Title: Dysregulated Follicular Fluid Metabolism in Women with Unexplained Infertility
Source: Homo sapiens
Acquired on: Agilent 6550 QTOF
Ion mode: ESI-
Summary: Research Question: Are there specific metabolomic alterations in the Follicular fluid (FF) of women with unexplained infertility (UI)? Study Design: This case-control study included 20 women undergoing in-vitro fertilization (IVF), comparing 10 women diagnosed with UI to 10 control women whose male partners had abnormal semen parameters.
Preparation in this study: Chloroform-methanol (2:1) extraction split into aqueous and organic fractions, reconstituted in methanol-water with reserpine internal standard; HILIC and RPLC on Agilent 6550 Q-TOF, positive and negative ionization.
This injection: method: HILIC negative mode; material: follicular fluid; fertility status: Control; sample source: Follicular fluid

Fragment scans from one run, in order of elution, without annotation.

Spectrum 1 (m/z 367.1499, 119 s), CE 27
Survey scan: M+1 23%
123.9881 6
155.0058 5
158.0417 7
163.9975 5
183.0060 5
252.2312 10
263.1695 6
267.0093 6
288.1429 7
293.1953 6
311.1329 7
311.1611 12
313.1442 5
367.1503 100

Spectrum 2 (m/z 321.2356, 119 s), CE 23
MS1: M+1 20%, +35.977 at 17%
104.9919 14
155.0621 14
183.0079 100
184.0158 34
191.1404 15
197.0237 26
197.1163 22
200.9628 16
213.1364 21
249.0502 18
261.0107 18
278.0067 13
302.9778 19
304.9911 22

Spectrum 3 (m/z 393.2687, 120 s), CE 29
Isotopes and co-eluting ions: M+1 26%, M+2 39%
123.0808 32
127.0369 100
144.9854 28
151.9986 27
161.0147 25
189.0710 62
202.9890 25
254.9804 32
325.2121 34
332.9691 37
337.1742 28
351.2966 26
359.1585 24
378.9636 28

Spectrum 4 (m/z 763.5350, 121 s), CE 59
140.0043 2
168.0383 100
169.0404 3
196.0337 3
255.2259 7
279.2281 2
283.2561 10
303.2237 5
715.5641 2

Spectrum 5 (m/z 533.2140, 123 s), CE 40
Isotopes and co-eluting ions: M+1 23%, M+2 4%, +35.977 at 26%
101.0537 27
109.0114 12
109.0250 7
127.0362 100
128.0374 20
145.0202 7
145.0466 43
189.0456 30
189.0704 93
190.0563 11
190.0769 18
335.0014 7
367.9753 7
476.9526 7

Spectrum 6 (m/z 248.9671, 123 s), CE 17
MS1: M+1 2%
111.0048 1
128.9911 1
136.9739 1
173.9823 3
191.9764 1
248.9668 100

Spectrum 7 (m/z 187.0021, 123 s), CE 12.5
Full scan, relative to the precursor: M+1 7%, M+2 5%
100.0158 2
102.9928 2
106.0388 4
107.0461 100
108.0483 10
109.0259 7
187.0001 7

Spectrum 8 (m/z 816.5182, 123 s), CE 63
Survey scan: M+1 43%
168.0382 31
224.0621 10
255.2264 100
256.2287 10
259.2362 4
260.2390 3
279.2245 48
280.2259 5
281.2389 10
283.2561 5
303.1869 4
303.2249 39
304.2289 9
305.2413 24

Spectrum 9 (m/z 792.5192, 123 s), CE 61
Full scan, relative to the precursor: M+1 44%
152.9908 3
168.0384 34
224.0615 5
255.2260 62
256.2289 6
279.2253 100
280.2293 16
281.2409 36
282.2432 7
283.2566 4

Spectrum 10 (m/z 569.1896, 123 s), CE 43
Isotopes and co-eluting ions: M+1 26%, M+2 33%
101.0563 16
109.0254 13
127.0345 76
128.0407 9
145.0235 7
145.0465 20
146.0524 8
189.0720 100
190.0582 4
190.0771 4
361.1387 8
429.3687 4
515.4351 4
520.9784 5

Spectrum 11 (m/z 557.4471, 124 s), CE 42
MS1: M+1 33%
175.0353 9
279.2292 10
283.2570 100
284.2560 17
495.4415 16
496.4496 8
497.4634 43
498.4689 15
521.4111 8
539.4338 32
541.4484 44
542.4534 21
543.4534 8
557.4495 16

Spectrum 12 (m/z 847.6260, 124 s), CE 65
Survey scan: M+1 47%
168.0382 100
169.0423 6
255.2184 2
283.2574 8
284.2581 3
305.2403 8
306.2439 3
307.2564 3

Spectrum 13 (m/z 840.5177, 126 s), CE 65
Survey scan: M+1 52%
168.0386 43
205.1891 6
224.0629 20
255.2261 100
256.2300 14
259.2395 9
279.1961 6
279.2274 28
281.2423 29
283.2563 43
303.2245 53
305.2399 12
327.2306 6
329.2346 9

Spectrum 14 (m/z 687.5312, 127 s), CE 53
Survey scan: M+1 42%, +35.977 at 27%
112.9808 2
168.0379 100
169.0381 3

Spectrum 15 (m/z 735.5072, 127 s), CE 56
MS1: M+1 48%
168.0385 100
169.0414 4
687.5318 3

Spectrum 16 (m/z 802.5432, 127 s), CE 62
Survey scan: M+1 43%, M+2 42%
140.0072 4
168.0368 25
241.2126 6
255.1872 6
255.2254 51
256.2280 9
279.2253 100
280.2290 13
281.2396 34
282.2419 7
303.2228 30
304.2265 6
305.2406 12
466.3171 5

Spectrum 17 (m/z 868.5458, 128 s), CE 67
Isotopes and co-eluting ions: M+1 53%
107.0829 4
108.8991 6
110.8955 10
121.0984 3
152.9892 5
168.0376 26
224.0601 12
281.2390 8
283.2574 100
284.2608 24
303.2233 9
327.2220 6
329.2396 9
331.2552 7

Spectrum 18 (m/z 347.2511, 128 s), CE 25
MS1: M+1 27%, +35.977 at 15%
129.0802 49
198.9778 89
226.9762 44
230.9767 53
245.0880 69
248.9663 100
249.0116 59
251.0653 45
254.0424 52
267.1551 84
269.1436 69
271.1626 55
310.9673 59
330.9626 64

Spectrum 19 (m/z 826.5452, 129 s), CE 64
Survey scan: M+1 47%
168.0388 40
224.0635 16
255.2266 82
256.2302 16
259.2344 11
279.2234 45
280.2309 8
281.2414 15
283.2581 14
303.2260 100
304.2283 15
305.2408 32
331.2557 9
492.3354 10

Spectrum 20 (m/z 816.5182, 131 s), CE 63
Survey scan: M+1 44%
168.0379 27
205.1909 4
224.0638 9
255.2266 100
256.2275 13
259.2338 4
279.2267 68
280.2293 6
281.2396 11
283.2550 6
303.2243 38
304.2293 15
305.2409 36
306.2452 6

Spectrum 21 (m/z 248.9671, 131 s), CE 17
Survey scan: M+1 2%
183.0012 2
229.0281 1
248.9671 100

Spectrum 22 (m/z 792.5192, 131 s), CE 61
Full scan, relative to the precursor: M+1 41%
168.0376 13
224.0631 4
255.2269 67
256.2307 11
279.2268 100
280.2281 20
281.2417 44
282.2443 5
283.2580 4

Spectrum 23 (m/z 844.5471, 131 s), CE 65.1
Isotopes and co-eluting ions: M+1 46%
168.0380 91
169.0398 5
224.0633 10
255.2260 12
256.2284 5
259.2403 5
281.2375 7
283.2572 100
284.2604 18
303.2261 50
304.2301 10
305.2419 46
306.2452 6
332.2558 4

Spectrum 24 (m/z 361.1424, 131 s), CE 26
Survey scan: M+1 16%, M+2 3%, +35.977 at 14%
101.0584 17
101.0695 20
127.0348 98
128.0417 19
145.0462 63
171.0551 18
189.0726 100
190.0696 15
214.0012 9
223.9869 9
262.9997 13
316.9819 15
320.9900 12
344.9301 8

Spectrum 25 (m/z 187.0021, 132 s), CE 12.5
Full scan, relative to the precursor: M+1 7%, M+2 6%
105.0318 3
107.0462 100
108.0500 11
109.0275 5
125.0916 2
187.0015 12

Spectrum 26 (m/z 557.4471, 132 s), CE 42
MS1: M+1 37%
281.2414 6
282.2409 5
283.2570 100
284.2578 17
495.4474 8
496.4467 9
497.4598 9
498.4668 7
539.3976 6
539.4357 15
540.4400 10
541.4490 12
542.4476 9
557.4462 8

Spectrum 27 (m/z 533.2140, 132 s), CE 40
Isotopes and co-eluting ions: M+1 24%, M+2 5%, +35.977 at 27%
101.0557 35
109.0234 34
127.0368 96
134.9697 48
145.0472 37
171.0554 25
189.0688 100
190.0735 22
224.9782 26
256.2240 47
278.9789 23
280.2310 34
390.2362 22
473.4614 22

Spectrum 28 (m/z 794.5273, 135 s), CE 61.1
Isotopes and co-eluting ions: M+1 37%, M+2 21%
168.0389 18
224.0651 6
255.2260 65
256.1969 3
256.2311 13
257.2216 2
257.2370 3
279.2267 49
280.2294 20
281.1942 5
281.2416 100
282.2447 20
283.2510 7
284.2622 2

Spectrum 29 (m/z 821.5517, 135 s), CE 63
152.9889 3
168.0374 51
169.0394 3
224.0622 8
255.2250 7
279.2255 100
280.2298 44
281.2406 43
282.2440 11
283.2569 57
284.2616 23
305.2408 3
306.2433 5
307.2475 4

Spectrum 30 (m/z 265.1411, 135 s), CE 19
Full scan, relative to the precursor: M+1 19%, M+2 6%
101.0183 4
113.0026 2
134.0232 2
136.9992 5
138.0572 2
138.9615 3
151.0128 3
170.9538 2
219.0024 5
227.0092 2
228.9753 4
244.9821 2
247.9797 3
265.1400 100

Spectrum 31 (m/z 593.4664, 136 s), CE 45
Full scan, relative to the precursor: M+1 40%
171.0978 36
279.2264 85
280.2282 24
281.2403 41
295.2198 24
297.2350 93
313.2307 51
315.2460 100
557.4417 38
559.4632 25
575.4584 53
577.4715 47
578.4775 28
593.4642 31

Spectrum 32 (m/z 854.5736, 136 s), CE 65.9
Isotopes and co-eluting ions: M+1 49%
152.9868 6
168.0378 83
224.0616 9
279.2230 6
281.2393 11
283.2574 100
284.2539 21
303.2254 44
304.2293 8
305.1956 8
305.2417 60
306.2438 8
331.2552 13
492.3376 6

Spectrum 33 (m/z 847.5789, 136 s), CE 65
168.0386 100
169.0402 4
224.0576 3
255.2268 5
279.2231 3
283.2574 20
284.2591 6
303.2263 3
304.2306 4
305.2407 24
306.2441 12
307.2518 7
797.6410 2

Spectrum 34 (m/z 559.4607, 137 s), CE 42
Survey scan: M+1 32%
127.0737 9
169.1166 8
181.1167 18
283.2571 100
284.2596 58
497.4572 60
498.4449 11
499.4800 32
541.4108 14
541.4520 53
542.4520 19
543.4341 12
543.4620 27
559.4614 27

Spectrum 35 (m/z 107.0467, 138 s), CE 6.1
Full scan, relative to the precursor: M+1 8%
107.0466 100
107.0713 2

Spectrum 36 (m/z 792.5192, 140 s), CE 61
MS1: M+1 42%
168.0375 13
224.0627 4
255.2265 55
256.2286 8
279.2271 100
280.2292 18
281.2418 37
282.2418 3

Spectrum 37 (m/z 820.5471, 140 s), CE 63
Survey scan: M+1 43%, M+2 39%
152.9912 4
168.0384 23
224.0637 8
225.0627 2
255.2233 7
279.2264 100
280.2294 18
281.2151 3
281.2389 17
282.2410 2
283.2575 48
284.2611 4
305.2384 6
307.2516 4

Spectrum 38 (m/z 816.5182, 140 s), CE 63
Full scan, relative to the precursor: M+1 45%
152.9889 4
168.0385 26
224.0635 10
255.2271 57
256.2271 12
259.2390 6
279.2263 100
280.2290 6
281.2411 22
283.2553 12
303.2255 33
304.2283 5
305.2417 36
306.2440 8

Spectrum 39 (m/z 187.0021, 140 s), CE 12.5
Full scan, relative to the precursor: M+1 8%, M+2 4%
106.0370 3
107.0467 100
108.0494 7
187.0007 11

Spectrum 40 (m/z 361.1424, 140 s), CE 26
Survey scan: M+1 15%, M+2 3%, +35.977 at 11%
101.0418 27
101.0550 27
103.0600 24
109.0296 29
127.0371 94
128.0370 20
145.0459 80
189.0348 23
189.0704 100
190.0670 16
262.9714 17
264.9909 24
295.0005 15
340.9395 18

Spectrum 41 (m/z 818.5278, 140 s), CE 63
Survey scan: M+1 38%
168.0384 25
224.0630 7
255.2265 24
256.2275 5
279.2259 100
280.2286 14
281.2413 20
283.2574 34
284.2593 8
303.2226 5
305.2404 18
306.2445 5
307.2566 3

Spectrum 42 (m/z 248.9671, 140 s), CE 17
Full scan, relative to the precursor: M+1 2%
157.0845 1
162.9957 2
164.9933 1
171.0975 3
185.9948 2
216.0905 3
218.0392 1
230.9502 2
235.9921 1
248.9665 100

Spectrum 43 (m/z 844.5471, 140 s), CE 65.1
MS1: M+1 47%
152.9879 9
168.0380 100
224.0638 16
255.2254 14
259.2180 7
281.2372 10
283.2565 90
284.2607 25
303.2242 42
304.2303 9
305.2414 60
306.2430 15
307.2560 6
331.2561 17

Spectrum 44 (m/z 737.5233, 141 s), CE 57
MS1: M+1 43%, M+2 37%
168.0379 100
169.0429 5
687.5279 2

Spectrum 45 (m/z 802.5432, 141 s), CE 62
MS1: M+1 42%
168.0382 14
196.9800 5
206.0520 3
224.0641 8
255.1837 4
255.2265 49
256.1975 3
256.2296 12
279.2265 100
280.2271 20
281.2415 45
282.2422 7
303.2232 6
305.2413 4

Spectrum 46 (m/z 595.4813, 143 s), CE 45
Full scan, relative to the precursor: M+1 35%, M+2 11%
111.0767 26
186.9932 21
279.2267 58
280.2302 23
295.2234 22
297.2389 78
313.2316 56
315.2490 100
373.3414 18
559.4580 33
560.4696 20
577.4734 41
578.4716 18
595.4827 32

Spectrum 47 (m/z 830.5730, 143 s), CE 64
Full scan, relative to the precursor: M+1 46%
152.9919 5
168.0394 41
224.0632 11
255.2240 5
270.2436 6
279.2260 100
280.2225 16
281.2401 20
282.2466 6
283.2111 5
283.2574 75
284.2611 10
303.2249 12
305.2417 14

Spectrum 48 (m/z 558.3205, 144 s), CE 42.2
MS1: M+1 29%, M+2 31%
152.9911 3
168.0389 5
224.0605 6
242.0776 3
281.2397 5
283.2577 100
284.2603 17
497.4619 3
541.4514 3

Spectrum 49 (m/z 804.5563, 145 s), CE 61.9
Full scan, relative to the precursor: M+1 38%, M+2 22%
152.9920 5
168.0389 34
255.2260 63
256.2300 9
269.2398 8
270.2489 5
279.2252 57
280.2299 16
281.2408 100
282.2427 20
293.2477 5
303.2187 8
305.2410 6
394.9849 5

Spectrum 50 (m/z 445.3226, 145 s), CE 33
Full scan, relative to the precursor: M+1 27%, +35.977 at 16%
125.0886 47
161.0902 46
243.9932 43
281.0123 51
299.9828 44
307.9836 46
325.9727 48
329.2746 44
368.9045 53
401.3332 46
402.3359 100
405.3717 52
427.3088 43
431.3398 54

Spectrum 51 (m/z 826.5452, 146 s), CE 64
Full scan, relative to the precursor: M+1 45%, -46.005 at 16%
168.0377 29
224.0572 17
255.2254 92
256.2266 13
259.2370 11
279.2267 100
280.2303 13
281.2271 16
281.2434 30
283.2559 39
303.2248 56
304.2302 18
305.2414 62
306.2435 12

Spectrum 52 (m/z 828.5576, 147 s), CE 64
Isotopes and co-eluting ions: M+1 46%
168.0385 24
224.0588 4
255.2243 16
256.2271 4
269.2420 4
279.2244 100
280.2281 16
281.2416 13
283.2558 30
303.2259 13
305.2429 29
306.2444 5
331.2628 8
492.3331 4

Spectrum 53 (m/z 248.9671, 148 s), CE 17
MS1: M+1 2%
164.9933 1
248.9669 100

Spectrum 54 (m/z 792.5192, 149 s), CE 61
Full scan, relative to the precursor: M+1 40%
168.0390 11
224.0644 6
255.2266 61
256.2305 7
279.2261 100
280.2285 23
281.2427 42
282.2471 4

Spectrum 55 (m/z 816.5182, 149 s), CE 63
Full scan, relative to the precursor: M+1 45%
168.0377 33
205.1920 5
224.0638 9
255.2267 95
256.2321 10
259.2360 5
279.2261 100
280.2257 10
281.2389 21
283.2569 22
303.2253 39
304.2273 10
305.2406 47
306.2460 9

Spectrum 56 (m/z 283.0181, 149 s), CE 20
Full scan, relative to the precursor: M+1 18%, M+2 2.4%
195.0402 31
196.0431 4
197.0444 3
211.0358 23
212.0389 4
239.0284 100
240.0291 18
241.0312 3
243.9878 2
265.0013 2
283.0178 3

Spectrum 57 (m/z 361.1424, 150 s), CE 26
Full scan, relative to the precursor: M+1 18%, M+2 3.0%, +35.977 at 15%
101.0538 15
116.9905 21
127.0369 100
142.9882 12
145.0446 27
172.0491 14
189.0710 48
200.0407 12
288.1068 12
292.9680 10
301.9756 14
302.9775 29
320.0572 11
324.9545 15

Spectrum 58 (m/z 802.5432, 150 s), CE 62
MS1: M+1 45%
121.9790 4
152.9853 4
162.9785 7
168.0383 18
224.0637 8
255.2263 54
256.2246 7
279.2248 100
280.2283 16
281.2408 50
282.2496 9
303.2226 11
304.2282 5
305.2382 5

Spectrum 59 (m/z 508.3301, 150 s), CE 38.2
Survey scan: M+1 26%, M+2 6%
152.9922 9
168.0370 7
224.0618 9
283.2574 100
284.2612 20
285.2662 4

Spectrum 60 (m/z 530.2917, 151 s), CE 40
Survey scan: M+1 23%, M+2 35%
152.9926 3
168.0388 5
224.0622 5
242.0729 3
255.2262 100
256.2293 18
